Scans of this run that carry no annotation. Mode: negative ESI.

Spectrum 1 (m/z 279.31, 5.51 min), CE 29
BEGIN PEAKS
205.11 | 0.03
243.19 | 0.03
259.36 | 0.05
261.19 | 1.00
262.38 | 0.20
END PEAKS

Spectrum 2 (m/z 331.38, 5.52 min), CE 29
BEGIN PEAKS
313.29 | 1.00
314.34 | 0.23
331.28 | 0.26
END PEAKS

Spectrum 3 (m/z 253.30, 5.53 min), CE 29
BEGIN PEAKS
135.04 | 0.25
139.19 | 0.18
158.94 | 0.08
160.82 | 0.35
180.25 | 0.09
194.08 | 0.09
195.95 | 0.11
206.85 | 0.52
209.11 | 1.00
211.21 | 0.20
220.17 | 0.17
221.12 | 0.43
223.22 | 0.63
225.25 | 0.34
226.02 | 0.48
235.32 | 0.30
236.06 | 0.40
236.95 | 0.53
253.26 | 0.73
END PEAKS

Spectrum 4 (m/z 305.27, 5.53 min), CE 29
BEGIN PEAKS
287.11 | 1.00
END PEAKS

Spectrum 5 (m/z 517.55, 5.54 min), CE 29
BEGIN PEAKS
341.51 | 0.03
385.39 | 0.67
386.45 | 0.19
427.38 | 1.00
428.47 | 0.29
487.45 | 0.03
501.34 | 0.02
517.46 | 0.05
END PEAKS

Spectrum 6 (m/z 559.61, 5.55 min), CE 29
BEGIN PEAKS
427.46 | 1.00
428.47 | 0.29
END PEAKS

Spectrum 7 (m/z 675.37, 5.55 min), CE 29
BEGIN PEAKS
234.99 | 0.05
277.36 | 0.03
287.07 | 0.03
305.17 | 0.06
397.24 | 1.00
415.35 | 0.30
END PEAKS

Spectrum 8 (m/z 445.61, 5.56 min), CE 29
BEGIN PEAKS
191.07 | 0.12
295.31 | 0.05
313.23 | 1.00
314.29 | 0.22
331.35 | 0.19
332.43 | 0.04
415.34 | 0.38
416.37 | 0.13
427.44 | 0.14
428.43 | 0.04
END PEAKS

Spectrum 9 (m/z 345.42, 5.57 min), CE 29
BEGIN PEAKS
313.28 | 1.00
314.28 | 0.21
331.31 | 0.28
332.32 | 0.08
END PEAKS

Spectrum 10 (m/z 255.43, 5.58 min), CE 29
BEGIN PEAKS
237.15 | 0.10
239.19 | 0.01
255.23 | 1.00
END PEAKS

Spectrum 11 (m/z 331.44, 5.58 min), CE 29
BEGIN PEAKS
313.33 | 1.00
314.31 | 0.24
331.37 | 0.26
END PEAKS

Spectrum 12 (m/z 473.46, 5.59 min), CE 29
BEGIN PEAKS
205.07 | 0.15
206.09 | 0.03
267.20 | 0.05
268.17 | 0.01
401.43 | 0.01
416.39 | 0.01
443.44 | 0.02
444.55 | 0.01
457.45 | 0.14
458.44 | 0.17
459.45 | 0.04
473.41 | 1.00
END PEAKS

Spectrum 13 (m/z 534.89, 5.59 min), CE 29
BEGIN PEAKS
235.06 | 1.00
255.13 | 0.44
256.19 | 0.07
274.95 | 0.08
281.28 | 0.03
299.24 | 0.98
328.29 | 0.05
359.26 | 0.13
393.38 | 0.04
401.30 | 0.13
402.31 | 0.05
403.47 | 0.53
415.18 | 0.04
443.42 | 0.06
444.43 | 0.04
445.48 | 0.06
461.40 | 0.04
473.21 | 0.18
502.84 | 0.04
517.42 | 0.19
518.38 | 0.03
519.35 | 0.03
END PEAKS

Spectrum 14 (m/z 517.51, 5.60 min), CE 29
BEGIN PEAKS
341.38 | 0.04
385.33 | 0.65
386.38 | 0.18
427.43 | 1.00
428.46 | 0.27
487.47 | 0.03
501.39 | 0.02
517.57 | 0.05
END PEAKS

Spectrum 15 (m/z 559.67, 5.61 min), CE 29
BEGIN PEAKS
427.52 | 1.00
428.52 | 0.28
END PEAKS

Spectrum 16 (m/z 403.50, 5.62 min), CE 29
BEGIN PEAKS
148.97 | 0.12
313.23 | 0.78
314.25 | 0.18
331.26 | 0.17
332.29 | 0.05
385.37 | 0.03
387.32 | 1.00
388.30 | 0.31
END PEAKS

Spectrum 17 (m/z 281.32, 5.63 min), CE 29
BEGIN PEAKS
82.75 | 0.03
96.97 | 0.07
110.75 | 0.04
149.05 | 0.03
209.13 | 0.02
236.43 | 0.03
237.26 | 0.04
248.06 | 0.03
253.30 | 0.05
263.24 | 1.00
264.26 | 0.22
266.25 | 0.04
281.32 | 0.91
END PEAKS

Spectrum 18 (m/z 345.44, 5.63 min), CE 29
BEGIN PEAKS
313.33 | 1.00
314.29 | 0.23
331.28 | 0.28
332.26 | 0.07
END PEAKS

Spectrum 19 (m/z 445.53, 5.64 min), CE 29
BEGIN PEAKS
191.07 | 0.13
295.25 | 0.06
313.35 | 1.00
314.35 | 0.19
331.32 | 0.18
332.37 | 0.05
415.30 | 0.38
416.37 | 0.13
427.49 | 0.15
428.42 | 0.06
END PEAKS

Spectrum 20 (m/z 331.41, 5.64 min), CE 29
BEGIN PEAKS
313.32 | 1.00
314.25 | 0.23
331.28 | 0.25
END PEAKS

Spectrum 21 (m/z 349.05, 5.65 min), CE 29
BEGIN PEAKS
287.30 | 0.03
304.59 | 0.14
305.20 | 1.00
314.41 | 0.04
316.20 | 0.78
317.36 | 0.07
331.33 | 0.03
332.71 | 0.02
334.24 | 0.23
335.16 | 0.02
END PEAKS

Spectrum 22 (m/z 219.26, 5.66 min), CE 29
BEGIN PEAKS
119.90 | 0.01
132.89 | 0.28
133.93 | 0.12
135.04 | 0.02
146.86 | 0.08
147.93 | 0.14
148.94 | 0.02
161.02 | 0.01
161.92 | 0.04
162.96 | 0.01
174.97 | 0.01
176.03 | 0.03
177.13 | 0.01
188.91 | 0.01
190.02 | 0.05
190.98 | 0.01
203.13 | 0.01
204.03 | 0.01
205.02 | 0.01
219.04 | 1.00
END PEAKS

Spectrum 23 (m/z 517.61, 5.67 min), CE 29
BEGIN PEAKS
341.40 | 0.03
385.31 | 0.65
386.38 | 0.16
427.51 | 1.00
428.51 | 0.34
487.44 | 0.04
517.46 | 0.05
END PEAKS

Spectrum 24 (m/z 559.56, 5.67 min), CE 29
BEGIN PEAKS
427.37 | 1.00
428.38 | 0.35
END PEAKS

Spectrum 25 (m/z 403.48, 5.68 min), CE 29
BEGIN PEAKS
148.89 | 0.10
313.27 | 0.76
314.30 | 0.17
331.36 | 0.15
332.46 | 0.04
387.32 | 1.00
388.30 | 0.32
END PEAKS

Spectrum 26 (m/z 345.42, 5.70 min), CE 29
BEGIN PEAKS
313.37 | 1.00
314.38 | 0.21
331.29 | 0.27
332.33 | 0.08
END PEAKS

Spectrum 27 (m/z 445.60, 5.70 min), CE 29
BEGIN PEAKS
190.95 | 0.12
295.31 | 0.06
313.35 | 1.00
314.26 | 0.20
331.31 | 0.19
332.35 | 0.05
415.47 | 0.38
416.44 | 0.12
427.40 | 0.15
428.50 | 0.05
END PEAKS

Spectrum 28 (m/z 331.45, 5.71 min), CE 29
BEGIN PEAKS
313.37 | 1.00
314.34 | 0.20
331.30 | 0.25
END PEAKS

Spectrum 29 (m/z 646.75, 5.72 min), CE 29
BEGIN PEAKS
237.26 | 0.06
263.19 | 0.17
264.28 | 0.03
347.37 | 0.10
364.46 | 0.33
365.47 | 0.53
366.51 | 0.16
367.59 | 0.06
390.45 | 0.83
391.41 | 0.29
392.51 | 0.11
406.51 | 0.17
407.39 | 0.05
598.83 | 0.14
599.87 | 0.07
614.81 | 0.25
615.88 | 0.24
616.82 | 0.66
617.77 | 0.27
627.71 | 1.00
628.72 | 0.54
629.82 | 0.20
END PEAKS

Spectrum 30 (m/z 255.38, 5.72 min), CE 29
BEGIN PEAKS
167.16 | 0.01
181.24 | 0.01
182.99 | 0.01
193.10 | 0.02
208.95 | 0.01
209.87 | 0.01
211.14 | 0.04
223.09 | 0.01
226.43 | 0.01
227.13 | 0.01
234.32 | 0.02
236.20 | 0.04
237.22 | 0.17
238.12 | 0.05
253.25 | 0.01
255.24 | 1.00
END PEAKS

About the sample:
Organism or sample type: Nicotiana tabacum
Preparation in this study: Lyophilized leaf (6 mg) extracted in methanol with recovery standards on a MicroLab STAR system; split for LC and GC. LC-MS on Thermo LTQ in positive and negative ion modes.
Strain: White Burley
Material: leaf
Method: LC-MS negative ion mode, Thermo LTQ
Project: M-CMV infected Nicotiana tabacum
